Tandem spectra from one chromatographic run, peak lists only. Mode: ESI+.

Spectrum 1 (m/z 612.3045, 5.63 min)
m/z	relative abundance
123.0417	18
187.1107	17
211.0742	42
223.0747	18
241.0843	15
263.1395	16
281.1524	21
295.1318	39
313.1413	28
559.2846	100
560.2835	58
561.2926	15
577.2953	36
578.2964	19

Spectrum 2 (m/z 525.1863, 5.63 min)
m/z	relative abundance
147.0981	93
169.0362	100
184.0721	79
203.1092	100
222.1662	93
225.0798	97
249.0374	86
265.2178	79
277.2204	93
337.1677	90
458.1564	79
460.7475	83
499.1339	79
514.2195	83

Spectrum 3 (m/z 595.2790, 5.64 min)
m/z	relative abundance
187.1114	27
207.0798	15
211.0748	14
223.0746	12
263.1420	24
279.1352	21
295.1304	16
409.2156	13
559.2838	100
560.2866	45
561.2910	16
575.2734	18
576.2797	12
577.2940	21

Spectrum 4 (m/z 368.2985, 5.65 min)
m/z	relative abundance
106.0815	16
245.2337	11
307.1171	12
307.2603	45
308.2639	31
316.1142	11
317.1038	13
325.1183	19
326.1395	10
334.1295	12
339.1896	11
343.1522	12
365.1250	16
366.1360	100

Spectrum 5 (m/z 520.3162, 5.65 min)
m/z	relative abundance
98.9865	18
104.1051	89
105.0305	26
161.0551	19
163.0731	30
164.0792	27
184.0711	100
199.1702	21
222.1323	20
369.1277	23
407.1317	20
499.7338	21
502.3287	32
518.3002	30

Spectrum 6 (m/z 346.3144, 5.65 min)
m/z	relative abundance
97.1038	19
106.0359	22
107.0445	16
149.0565	29
161.1257	16
163.0726	35
164.0767	26
165.0817	16
310.3093	43
311.3078	23
323.1269	16
327.1348	18
328.3202	100
329.3206	29

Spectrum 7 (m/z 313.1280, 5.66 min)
m/z	relative abundance
105.0311	56
105.0687	11
107.0877	11
115.0549	9
142.9419	8
144.0937	15
149.0573	100
155.0555	8
160.0901	9
228.0754	8
277.1211	10
293.2086	13
295.1308	30
296.1366	15

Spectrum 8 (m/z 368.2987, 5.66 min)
m/z	relative abundance
88.0744	6
93.0818	6
106.0860	10
162.1316	6
215.0584	6
240.1326	6
260.1843	6
305.1745	6
307.0982	6
307.2594	45
308.2657	9
327.0843	7
365.1362	6
366.1370	100

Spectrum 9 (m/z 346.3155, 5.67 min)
m/z	relative abundance
91.0539	15
105.0309	49
106.0347	20
119.0482	27
149.0578	38
150.0569	22
151.1402	15
163.0724	100
164.0762	42
273.2556	15
310.3066	33
328.3227	55
329.3180	32
334.1297	15

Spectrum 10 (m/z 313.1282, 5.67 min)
m/z	relative abundance
104.8955	7
105.0303	36
106.0335	8
107.0465	10
129.0898	8
134.1026	8
149.0577	100
151.1060	7
177.0926	7
203.1147	7
275.1684	8
293.2088	20
294.2171	8
311.2490	11

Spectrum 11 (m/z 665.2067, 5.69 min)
m/z	relative abundance
136.0852	9
149.0576	13
160.1227	10
199.1251	9
199.1700	9
337.1033	78
338.1068	21
351.1196	100
352.1186	26
353.0705	9
353.1358	10
365.1320	18
495.2502	10
528.8386	10

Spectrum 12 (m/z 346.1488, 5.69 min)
m/z	relative abundance
91.0547	9
105.0317	21
107.0835	6
119.0477	22
149.0574	49
150.0610	17
163.0733	100
164.0780	31
165.0840	5
235.1949	5
237.2215	5
276.2016	6
291.2331	5
300.1248	6

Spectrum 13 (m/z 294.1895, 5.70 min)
m/z	relative abundance
104.0278	73
107.0815	54
110.9695	100
114.9823	71
119.0490	51
147.1052	88
149.1232	51
153.0896	54
177.0939	59
195.1085	63
221.1478	59
240.1295	63
277.2209	59
279.2299	66

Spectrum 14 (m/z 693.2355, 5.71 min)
m/z	relative abundance
161.0903	8
178.0795	9
253.1643	8
271.0908	8
351.1166	100
352.1216	12
353.0817	11
365.1354	98
366.1364	39
381.1066	10
558.7676	9
559.2565	8
690.2894	8
691.4506	9

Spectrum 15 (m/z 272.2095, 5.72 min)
m/z	relative abundance
90.0540	62
91.0578	14
95.0839	36
105.0686	11
109.1006	68
123.1157	16
133.0249	8
165.1643	9
169.0180	9
183.1720	100
184.1781	17
203.0608	8
238.1157	12
254.2104	15

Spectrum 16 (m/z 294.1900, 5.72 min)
m/z	relative abundance
104.0582	61
107.0444	61
125.0913	72
139.0724	61
151.1157	69
171.0973	67
191.1035	64
194.1155	61
219.1712	92
247.2051	69
249.2191	97
274.1962	69
275.1944	100
277.2153	72

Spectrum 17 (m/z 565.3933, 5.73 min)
m/z	relative abundance
117.0638	7
189.1643	7
213.1586	7
227.1244	8
261.1095	8
272.2223	10
276.1982	11
294.2016	100
295.2023	22
329.1765	7
346.1449	8
384.2900	9
562.3463	8
563.3472	8

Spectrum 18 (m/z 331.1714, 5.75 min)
m/z	relative abundance
105.0332	16
125.0944	5
149.0579	100
150.0604	10
151.0653	5
163.0772	4
195.1696	5
199.0774	5
215.1458	4
257.2426	4
272.2158	5
295.1874	4
313.2818	5

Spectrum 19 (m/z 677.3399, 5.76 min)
m/z	relative abundance
110.0645	5
149.0594	4
163.0730	7
315.1125	6
333.1972	6
337.1020	70
338.1069	15
343.1496	8
365.1339	100
366.1364	24
367.1362	5
409.1559	4
471.3011	5
515.3102	4

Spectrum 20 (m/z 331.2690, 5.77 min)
m/z	relative abundance
105.0318	17
149.0583	100
150.0618	12

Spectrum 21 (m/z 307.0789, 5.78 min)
m/z	relative abundance
107.0851	9
108.0196	8
109.1005	9
153.0904	12
163.0739	22
165.0898	22
171.0998	18
179.1061	6
233.1505	7
245.1903	15
263.2014	6
273.1844	16
291.1929	100
292.1962	12

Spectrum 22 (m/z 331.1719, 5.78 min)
m/z	relative abundance
105.0316	28
149.0584	100
150.0616	21
259.2456	5
289.1469	5
293.2112	4
315.1302	5
329.1703	4

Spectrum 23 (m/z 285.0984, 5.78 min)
m/z	relative abundance
105.0324	55
121.0969	9
139.1115	11
145.0628	8
147.1125	10
163.0737	100
163.1077	8
164.0790	12
167.1339	8
181.1223	10
206.0980	9
233.1930	17
235.2001	14
265.1530	9

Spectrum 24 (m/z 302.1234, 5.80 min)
m/z	relative abundance
89.0204	7
97.0379	7
101.0563	7
105.0321	21
113.0631	8
160.9868	9
163.0726	100
167.1056	12
191.1080	7
226.1786	9
230.1366	8
242.2878	8
286.2803	9
289.1535	9

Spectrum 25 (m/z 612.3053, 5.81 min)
m/z	relative abundance
123.0430	10
149.0570	10
220.0864	10
223.0724	15
227.0704	10
234.1006	10
279.1402	12
295.1324	13
395.2005	11
559.2820	100
560.2847	63
561.2836	12
577.2915	23
578.2973	33

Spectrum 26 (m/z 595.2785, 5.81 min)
m/z	relative abundance
187.1090	17
211.0721	18
220.0884	14
223.0721	14
233.0932	13
234.0994	11
263.1406	11
279.1383	15
295.1321	16
449.2425	12
559.2819	100
560.2849	38
577.2936	44
578.2950	15

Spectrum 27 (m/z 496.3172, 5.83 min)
m/z	relative abundance
98.9833	15
104.1050	70
124.9990	40
184.0707	100
186.0817	9
258.1120	9
261.1048	26
337.1018	18
344.2059	9
383.1647	10
478.3280	32
479.3323	10
480.2847	11
482.8912	10

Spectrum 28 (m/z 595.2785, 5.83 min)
m/z	relative abundance
187.1110	20
195.0807	16
221.0941	15
224.0734	15
261.1205	25
263.1397	23
279.1484	16
291.1314	17
449.2610	19
559.2838	100
560.2855	23
561.2997	34
577.2900	27
578.2834	15

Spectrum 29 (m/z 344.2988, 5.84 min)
m/z	relative abundance
105.0314	44
106.0343	13
106.0849	9
107.0403	7
163.0733	100
164.0780	15
165.0799	9
189.0140	5
277.2236	5
281.1601	5
283.2589	25
284.2634	8
296.2831	7
297.2872	5

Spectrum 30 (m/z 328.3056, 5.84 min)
m/z	relative abundance
280.3014	16
310.3091	100
311.3134	35
312.3099	5

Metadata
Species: Homo sapiens
MS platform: maXis
Study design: Skin swabs from two human subjects were collected over a grid of body sites and time points to map molecules across the skin surface. Beauty products, chemical standards, cosmetic ingredients, human cells and microbe extracts were run as references for molecular networking.
Material: skin swab
Dataset: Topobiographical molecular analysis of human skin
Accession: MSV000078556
